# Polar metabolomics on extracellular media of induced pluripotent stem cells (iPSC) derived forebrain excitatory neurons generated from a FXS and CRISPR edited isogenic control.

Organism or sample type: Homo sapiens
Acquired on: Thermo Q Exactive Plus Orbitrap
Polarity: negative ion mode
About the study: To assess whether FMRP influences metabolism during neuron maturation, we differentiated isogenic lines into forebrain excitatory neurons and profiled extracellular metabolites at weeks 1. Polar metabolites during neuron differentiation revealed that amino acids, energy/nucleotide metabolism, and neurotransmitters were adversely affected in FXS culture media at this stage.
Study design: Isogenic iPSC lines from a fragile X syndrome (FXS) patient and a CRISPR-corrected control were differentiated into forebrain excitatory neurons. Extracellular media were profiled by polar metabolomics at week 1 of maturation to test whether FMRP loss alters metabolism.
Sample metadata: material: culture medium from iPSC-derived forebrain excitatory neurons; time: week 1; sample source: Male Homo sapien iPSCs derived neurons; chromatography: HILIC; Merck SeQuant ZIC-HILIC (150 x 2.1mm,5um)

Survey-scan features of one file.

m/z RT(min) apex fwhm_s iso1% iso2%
258.111 0.08 3.8e4 7 - -
122.966 0.13 4.7e4 16 - -
151.014 0.13 3.7e4 9 - -
133.065 0.18 5.8e4 10 - -
141.020 0.18 5.5e4 6 - -
139.006 0.18 5.4e4 63 - -
191.118 0.18 4.8e4 6 - -
185.057 0.18 4.4e4 10 - -
132.867 0.18 3.8e4 6 - -
126.055 0.21 4.9e4 7 - -
135.044 0.21 4.2e4 7 - -
144.044 0.23 4.8e4 15 - -
206.068 0.25 7.3e4 17 - -
85.003 0.25 6.3e4 16 - -
211.062 0.25 4.8e4 6 - -
96.019 0.25 4.6e4 9 - -
207.052 0.25 4.5e4 9 - -
204.052 0.25 4.4e4 7 - -
217.092 0.25 4.3e4 12 - -
262.095 0.25 3.7e4 4 - -
231.108 0.25 3.1e4 4 - -
165.091 0.28 5.3e4 9 - -
130.929 0.28 4.6e4 19 - -
174.086 0.30 4.6e4 15 - -
151.014 0.30 4.1e4 7 - -
77.013 0.30 4.0e4 12 - -
133.991 0.30 3.7e4 10 - -
163.025 0.33 3.7e4 16 - -
211.082 0.33 3.4e4 12 - -
126.055 0.35 4.2e4 9 - -
201.041 0.40 4.4e4 12 - -
166.025 0.40 3.7e4 9 - -
111.008 0.40 3.7e4 6 - -
117.020 0.42 2.2e5 10 - -
127.014 0.42 5.0e4 26 - -
107.031 0.42 4.7e4 10 - -
141.020 0.42 4.7e4 10 - -
188.046 0.42 4.2e4 13 - -
185.154 0.42 3.7e4 17 - -
154.025 0.42 3.6e4 9 - -
73.016 0.45 9.2e4 116 - -
208.062 0.45 4.7e4 16 - -
182.056 0.45 4.3e4 6 - -
194.056 0.45 4.3e4 15 - -
195.052 0.45 3.8e4 9 - -
204.052 0.45 3.5e4 13 - -
167.045 0.45 3.4e4 25 - -
130.050 0.45 3.3e4 7 - -
143.070 0.47 4.8e4 10 - -
113.023 0.47 3.2e4 7 - -
165.018 0.50 5.0e4 16 - -
191.118 0.52 5.7e4 23 - -
144.044 0.52 3.8e4 12 - -
185.070 0.52 3.2e4 9 - -
174.086 0.55 3.3e4 6 - -
126.055 0.57 3.7e4 10 - -
158.081 0.57 3.4e4 10 - -
126.066 0.57 3.2e4 10 - -
103.998 0.57 3.2e4 6 - -
220.101 0.59 4.9e4 29 - -
151.039 0.59 4.5e4 15 - -
151.014 0.59 4.2e4 23 - -
148.014 0.59 4.2e4 6 - -
173.065 0.59 4.1e4 7 - -
128.071 0.59 3.7e4 9 - -
160.014 0.59 3.6e4 15 - -
175.098 0.64 4.2e4 12 - -
136.039 0.64 4.1e4 16 - -
174.049 0.64 4.1e4 9 - -
93.019 0.64 4.0e4 12 - -
117.020 0.67 1.8e5 9 - -
172.957 0.67 7.0e4 109 - -
130.929 0.67 4.6e4 17 - -
192.041 0.67 3.5e4 10 - -
106.036 0.69 8.3e4 16 - -
123.038 0.69 4.9e4 10 - -
111.008 0.69 4.0e4 12 - -
121.029 0.74 2.6e5 100 - -
135.044 0.74 4.3e4 9 - -
107.031 0.74 3.4e4 6 - -
171.102 0.76 5.4e4 50 - -
214.092 0.76 4.0e4 9 - -
134.059 0.76 3.9e4 16 - -
119.975 0.76 3.9e4 6 - -
117.020 0.79 1.6e5 4 - -
168.041 0.79 6.4e4 35 - -
151.039 0.79 4.3e4 6 - -
248.973 0.81 3.8e4 16 - -
157.086 0.81 3.7e4 10 - -
95.979 0.84 5.3e4 23 - -
112.984 0.84 4.4e4 17 - -
94.037 0.86 4.9e4 34 - -
165.018 0.86 4.2e4 9 - -
85.039 0.86 4.1e4 28 - -
141.020 0.86 3.8e4 6 - -
106.043 0.89 1.0e5 23 - -
163.050 0.89 5.5e4 9 - -
171.030 0.89 5.1e4 12 - -
158.081 0.89 4.1e4 12 - -
217.109 0.89 4.1e4 9 - -
